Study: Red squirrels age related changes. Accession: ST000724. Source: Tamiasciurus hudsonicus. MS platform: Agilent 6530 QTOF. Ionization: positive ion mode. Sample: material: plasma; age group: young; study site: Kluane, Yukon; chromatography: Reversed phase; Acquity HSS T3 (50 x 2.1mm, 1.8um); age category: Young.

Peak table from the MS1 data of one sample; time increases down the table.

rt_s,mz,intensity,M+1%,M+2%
1344,553.327,5.1e3,-,-
1345,473.344,9.3e3,24,-
1345,288.641,7.6e3,-,-
1345,288.140,3.2e3,-,-
1345,625.454,2.7e3,-,-
1345,810.987,1.1e4,86,-
1345,805.007,1.1e4,84,-
1345,290.639,8.9e3,40,-
1345,809.985,4.7e3,72,-
1345,548.813,4.2e3,-,-
1346,517.372,6.7e3,-,-
1346,354.410,9.1e3,29,-
1346,561.394,6.3e3,-,-
1347,354.409,9.7e3,27,-
1347,780.974,7.0e3,43,-
1347,520.806,1.0e4,-,-
1347,780.979,6.9e3,101,-
1347,605.421,5.7e3,44,-
1347,960.615,5.7e3,38,-
1347,649.449,5.0e3,41,-
1347,693.476,4.3e3,36,-
1347,462.299,2.9e3,-,-
1347,981.598,2.8e3,-,-
1348,427.341,9.0e3,-,-
1348,521.329,5.8e3,-,-
1348,989.657,4.7e3,54,-
1348,529.797,4.2e3,98,-
1348,494.341,2.9e3,-,-
1348,737.502,2.9e3,-,-
1348,259.632,9.5e3,34,-
1348,568.455,4.3e3,-,-
1349,617.278,4.0e3,-,-
1349,449.324,1.3e4,26,-
1349,521.343,5.2e3,-,-
1349,602.294,4.6e3,44,-
1349,612.323,4.0e3,-,-
1349,116.986,2.9e3,-,-
1350,308.190,1.2e4,-,-
1350,326.164,6.5e3,-,-
1350,321.241,4.3e3,-,-
